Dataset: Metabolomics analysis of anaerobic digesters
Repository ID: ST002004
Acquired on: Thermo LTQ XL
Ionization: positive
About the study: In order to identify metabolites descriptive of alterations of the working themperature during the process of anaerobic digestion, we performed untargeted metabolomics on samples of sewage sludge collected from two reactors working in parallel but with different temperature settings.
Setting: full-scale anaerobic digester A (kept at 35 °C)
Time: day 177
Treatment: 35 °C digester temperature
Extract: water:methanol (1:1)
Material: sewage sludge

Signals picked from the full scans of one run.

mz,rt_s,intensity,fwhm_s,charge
237.123,498,8.5e3,9,-
164.107,499,5.7e4,10,-
178.125,499,1.7e4,15,-
253.085,499,1.4e4,37,-
507.328,499,9.9e3,28,-
107.056,499,9.0e3,6,-
467.802,499,8.7e3,15,-
330.238,499,8.6e3,14,-
449.216,499,8.2e3,12,-
330.336,499,7.3e3,6,-
166.115,499,7.2e3,6,-
287.116,500,1.1e5,21,-
350.068,500,6.2e4,31,1
235.074,501,3.8e4,63,-
370.998,501,2.7e4,12,-
146.099,501,9.4e3,61,-
477.765,501,8.5e3,13,-
131.162,501,7.1e3,16,-
64.015,502,3.4e5,6,-
333.042,502,1.1e5,30,1
153.089,502,2.5e4,12,-
146.093,502,2.3e4,5,-
453.285,502,1.6e4,4,-
263.178,502,1.4e4,7,-
325.072,502,1.4e4,21,-
222.005,502,9.8e3,12,-
82.970,502,9.2e3,71,-
409.259,502,8.8e3,13,-
111.091,502,8.3e3,17,-
158.985,502,7.1e3,13,-
192.141,502,4.9e4,17,-
332.218,502,8.2e3,5,-
254.157,502,8.0e3,32,-
165.109,503,1.9e5,8,1
467.300,503,2.8e4,7,-
164.119,503,1.5e4,8,-
242.087,503,9.9e3,25,-
199.180,503,8.9e3,67,-
182.031,503,7.9e3,8,-
79.029,503,7.3e3,7,-
200.023,504,2.4e5,25,-
164.119,504,1.0e4,22,-
104.107,504,9.3e3,23,-
97.076,505,1.2e4,8,-
123.096,505,7.6e3,9,-
81.044,505,7.2e3,5,-
268.097,506,1.4e4,14,-
302.305,506,8.8e3,13,-
231.170,507,6.7e4,18,1
431.272,507,1.1e4,16,-
309.098,507,9.0e3,20,-
445.287,507,8.9e3,7,-
205.097,507,8.2e3,9,-
435.251,508,1.2e4,6,-
150.094,508,8.9e3,11,-
278.955,508,7.1e3,11,-
81.987,509,2.0e4,23,-
325.072,509,1.4e4,12,-
60.057,509,8.0e3,6,-
83.060,509,7.7e3,12,-
268.103,510,2.3e4,69,-
286.122,510,2.0e4,12,-
489.313,510,1.7e4,14,2
499.778,510,1.6e4,9,-
164.113,511,5.5e4,12,-
314.280,511,1.2e4,6,-
60.044,511,3.2e5,11,-
109.076,511,2.0e4,16,-
204.141,511,1.5e4,46,-
326.067,511,1.3e4,41,-
166.086,513,3.3e4,12,-
279.158,514,1.7e4,12,-
286.106,515,2.1e4,41,-
60.057,515,9.8e3,4,-
124.094,516,5.6e4,10,-
475.297,516,1.2e4,19,-
419.277,516,1.1e4,8,-
511.827,516,8.1e3,8,-
485.762,516,8.0e3,13,-
268.097,517,3.1e4,6,-
158.153,517,1.5e4,12,-
109.076,517,1.3e4,8,-
130.058,518,7.1e3,12,-
554.269,518,7.0e3,11,-
511.325,519,1.6e4,7,-
521.790,519,1.4e4,6,-
288.117,519,1.4e4,31,-
150.094,520,1.1e4,15,-
153.033,520,1.8e4,7,-
533.339,521,1.7e4,9,2
60.044,522,3.8e5,11,1
126.021,522,5.8e4,21,-
114.091,522,1.6e4,32,-
302.207,522,1.3e4,21,-
332.218,523,9.6e3,31,-
83.060,523,7.6e3,8,-
81.987,524,1.8e4,13,-
384.081,524,1.3e4,18,-
309.098,524,1.1e4,22,-
701.493,524,7.6e3,8,-
330.042,525,2.2e4,16,-
143.048,525,1.9e4,8,-
153.032,525,1.9e4,27,-
325.072,525,1.5e4,13,-
256.964,525,9.6e3,16,-
499.373,525,8.0e3,19,-
155.154,525,7.8e3,23,-
266.157,526,1.8e4,41,-
497.311,526,1.5e4,15,-
151.096,526,8.6e3,28,-
65.019,526,7.1e3,23,-
316.223,527,1.7e4,16,-
114.091,527,8.6e3,8,-
499.384,527,8.2e3,4,-
165.109,528,7.8e4,9,1
105.042,528,1.3e4,23,-
164.117,528,9.2e3,15,-
286.119,529,3.8e4,6,-
577.366,529,1.3e4,18,-
80.993,529,1.1e4,23,-
398.002,529,8.7e3,7,-
117.113,530,5.7e4,7,-
60.055,530,1.5e4,11,-
382.028,530,1.2e4,12,-
164.140,530,7.2e3,13,-
555.352,531,1.7e4,6,-
129.102,531,8.4e3,25,-
286.107,532,1.9e4,7,-
268.096,532,1.4e4,23,-
60.349,532,9.6e3,33,-
241.049,532,7.5e3,12,-
217.154,533,2.4e4,11,-
112.896,533,1.3e4,12,-
519.324,533,1.3e4,12,-
104.107,533,1.1e4,20,-
140.001,534,1.5e5,32,-
132.101,534,6.6e4,25,-
325.072,534,1.8e4,6,-
195.043,534,9.8e3,23,-
541.336,534,7.6e3,12,-
303.031,534,7.4e3,23,-
206.991,535,7.2e3,14,-
99.091,536,8.0e3,7,-
164.080,536,7.8e3,30,-
107.055,538,8.5e3,11,-
373.244,538,8.5e3,14,-
587.831,538,7.7e3,7,-
286.107,538,2.7e4,11,-
325.072,538,1.9e4,5,-
79.990,538,8.6e3,9,-
204.994,539,1.1e4,36,-
105.042,540,1.6e4,14,-
60.057,540,1.5e4,31,-
165.013,540,9.9e3,14,-
66.149,541,8.2e3,14,-
325.072,542,1.6e4,4,-
414.321,542,1.2e4,27,-
96.921,543,1.5e4,10,-
286.098,543,9.4e3,23,-
81.044,543,8.6e3,51,-
243.287,543,7.4e3,31,-
455.347,545,2.3e4,27,-
164.106,546,1.9e4,6,-
326.066,546,1.7e4,25,-
300.133,546,8.0e3,18,-
158.985,546,7.6e3,21,-
60.044,547,3.5e5,17,-
122.964,547,8.9e3,29,-
65.019,547,8.6e3,16,-
83.060,547,9.5e3,15,-
206.992,547,9.1e3,6,-
114.091,548,9.8e3,10,-
88.075,549,8.3e4,68,-
326.067,549,1.6e4,10,-
233.149,550,2.8e4,13,-
222.005,550,2.3e4,42,-
218.943,550,1.5e4,40,-
309.098,550,1.5e4,20,-
155.087,550,1.3e4,51,-
286.130,550,8.6e3,5,-
181.028,551,1.5e5,73,1
117.113,551,8.4e4,40,-
104.992,551,6.1e4,57,-
153.090,551,4.9e4,41,-
411.321,551,1.1e4,62,-
165.965,551,9.8e3,14,-
206.046,551,8.2e3,12,-
455.348,552,1.7e4,9,-
701.492,552,1.0e4,6,-
391.284,552,9.8e3,58,-
98.975,552,8.9e3,56,-
178.125,553,2.3e4,26,-
112.895,553,2.0e4,54,-
275.110,553,1.0e4,14,-
182.081,554,9.9e3,13,-
165.109,555,5.8e4,9,-
325.072,555,1.9e4,14,-
202.969,555,9.1e3,25,-
201.026,556,3.2e4,60,-
319.136,556,1.2e4,24,-
164.106,557,2.1e4,14,-
286.124,557,1.5e4,11,-
222.152,557,7.7e3,5,-
81.987,557,3.1e4,14,-
435.250,557,1.9e4,41,-
262.981,557,1.5e4,22,-
507.328,557,8.4e3,46,-
359.228,557,7.7e3,15,-
200.019,557,7.4e3,11,-
60.044,558,3.3e5,11,-
203.139,558,4.2e4,10,-
124.095,558,1.4e4,4,-
200.019,558,8.6e3,12,-
247.166,558,8.0e3,20,-
150.058,558,7.8e3,8,-
98.918,558,7.2e3,14,-
96.921,559,1.9e4,18,-
354.941,559,1.5e4,42,-
217.004,559,1.3e4,22,-
567.328,559,1.1e4,19,-
201.030,559,7.7e3,11,-
200.027,559,7.3e3,14,-
213.934,559,7.2e3,9,-
120.966,561,1.8e5,50,-
325.072,561,3.1e4,5,-
204.141,561,2.7e4,8,-
140.001,562,2.2e5,22,-
218.033,562,3.9e4,43,-
81.987,562,3.3e4,5,-
268.102,562,2.3e4,17,-
384.082,562,2.2e4,47,-
105.042,562,1.8e4,21,-
338.967,562,1.3e4,31,-
181.028,563,1.7e5,39,-
165.109,563,8.8e4,7,1
179.048,563,5.8e4,21,-
114.893,563,7.9e3,17,-
59.061,564,4.2e4,4,-
286.127,564,9.1e3,7,-
104.107,564,8.1e3,9,-
194.562,564,7.2e3,31,-
199.038,565,3.0e4,76,-
138.938,565,2.1e4,20,-
348.053,565,1.5e4,29,-
179.035,565,1.2e4,25,-
284.084,565,9.6e3,17,-
158.012,565,2.9e4,42,-
294.929,565,2.0e4,22,-
286.104,565,1.8e4,9,-
98.975,565,1.2e4,16,-
593.201,565,1.2e4,6,-
286.125,565,1.0e4,8,-
214.083,565,9.1e3,13,-
254.157,565,8.0e3,28,-
324.061,565,7.7e3,13,-
330.042,566,2.3e4,19,-
171.132,566,9.0e3,21,-
101.071,567,6.7e4,22,-
325.072,567,4.9e4,10,-
297.991,567,2.4e4,18,-
523.302,567,1.8e4,46,-
288.119,567,1.7e4,8,-
199.180,567,1.2e4,27,-
182.031,567,1.2e4,7,-
363.162,567,1.1e4,6,-
398.002,567,1.0e4,51,-
60.044,568,3.5e5,12,-
287.036,568,8.5e4,13,-
192.141,568,7.7e4,61,-
118.086,568,7.7e4,29,-
324.992,568,1.5e4,13,-
379.136,568,1.1e4,18,-
60.349,568,8.5e3,44,-
196.952,569,8.6e4,30,-
178.125,569,3.7e4,42,-
77.071,569,1.0e4,31,-
189.123,569,8.7e3,11,-
170.128,570,9.3e4,27,-
326.065,570,3.1e4,13,-
223.074,570,1.5e4,22,-
151.096,570,8.7e3,15,-
136.940,571,2.1e5,48,-
180.978,571,5.4e4,57,-
268.097,571,2.7e4,31,-
163.968,571,1.1e4,9,-
122.964,571,9.5e3,25,-
382.028,572,1.2e4,31,-
146.165,572,7.1e3,10,-
74.096,573,1.5e5,34,-
304.063,573,2.4e4,17,-
316.985,573,1.7e4,24,-
256.964,573,1.3e4,10,-
346.051,573,8.9e3,20,-
270.093,573,7.4e3,8,-
219.017,574,7.5e4,50,-
325.072,574,5.2e4,12,-
268.103,574,3.1e4,13,-
278.955,574,2.5e4,58,-
240.999,574,2.1e4,57,-
256.973,574,2.0e4,31,-
104.106,574,1.4e4,23,-
204.015,574,1.3e4,39,-
158.984,574,1.0e4,29,-
165.013,574,9.8e3,11,-
315.031,574,9.2e3,14,-
423.162,574,9.0e3,8,-
237.090,574,7.4e3,6,-
260.044,574,2.0e4,32,-
96.921,574,1.2e4,22,-
256.939,574,8.5e3,23,-
286.106,575,3.3e4,30,-
144.982,575,1.0e4,14,-
220.075,575,9.2e3,22,-
324.062,575,8.4e3,10,-
241.528,575,7.3e3,6,-
430.302,576,1.4e4,14,-
165.109,577,1.3e5,11,-
196.952,577,9.2e4,24,-
326.067,577,4.8e4,17,-
219.133,577,2.2e4,14,-
112.896,577,1.4e4,16,-
180.987,577,1.1e4,28,-
193.144,577,1.1e4,7,-
394.230,577,1.0e4,4,-
64.016,577,1.0e4,4,-
309.098,578,2.8e4,20,-
145.108,578,2.0e4,7,-
286.097,578,1.3e4,9,-
105.042,579,1.9e4,31,-
269.100,579,7.3e3,9,-
123.091,580,2.1e5,10,-
286.130,580,1.1e4,11,-
158.996,581,8.2e4,49,-
164.099,581,9.9e3,20,-
286.091,581,8.3e3,9,-
370.014,583,3.2e4,16,-
479.276,583,2.1e4,30,-
343.003,583,1.9e4,18,-
183.047,583,1.3e4,25,-
222.152,583,1.3e4,15,-
81.044,583,1.2e4,10,-
305.087,583,8.2e3,18,-
323.076,583,8.0e3,11,-
254.157,583,7.2e3,12,-
140.001,583,1.6e5,15,-
268.082,583,7.2e3,12,-
332.058,584,3.8e5,15,-
104.107,584,8.8e3,21,-
391.284,584,8.7e3,27,-
288.117,585,2.2e4,29,-
124.086,585,8.9e3,29,-
60.044,586,3.4e5,10,-
118.086,586,1.9e5,7,-
305.047,586,1.2e5,18,-
334.053,586,2.6e4,16,-
299.036,586,1.6e4,5,-
260.160,586,1.3e4,11,-
114.091,586,1.2e4,29,-
98.975,586,1.2e4,10,-
88.075,588,1.5e5,48,-
325.072,588,4.8e4,6,-
349.084,588,3.4e4,17,-
354.040,588,1.9e4,15,-
165.109,589,1.8e5,14,-
322.073,589,6.3e4,19,-
593.201,589,1.4e4,27,-
83.060,589,7.6e3,4,-
316.063,590,3.7e4,13,-
333.061,590,2.7e4,14,-
333.042,590,9.3e3,5,-
270.093,590,8.0e3,6,-
195.122,590,7.8e3,7,-
101.071,591,6.8e4,15,-
224.070,591,5.6e4,16,-
309.099,591,2.6e4,10,-
286.107,591,2.5e4,6,-
164.103,591,1.6e4,14,-
507.328,591,9.4e3,14,-
56.049,591,8.8e3,6,-
158.985,591,7.9e3,7,-
212.086,592,2.5e4,39,-
189.123,592,1.9e4,28,-
138.938,592,1.4e4,9,-
463.302,592,1.3e4,19,-
327.029,592,1.3e4,11,-
306.263,592,1.2e4,48,-
165.116,592,1.1e4,15,-
241.049,592,1.1e4,58,-
306.049,592,1.1e4,13,-
74.096,592,1.3e5,6,-
419.276,592,2.1e4,10,-
307.042,592,9.1e3,16,-
326.067,593,4.7e4,15,1
308.095,594,3.6e5,37,-
123.091,594,2.2e5,10,-
325.073,594,5.6e4,8,-
310.092,594,2.5e4,14,-
79.990,594,1.1e4,7,-
156.042,595,1.3e4,9,-
263.178,596,9.3e4,4,1
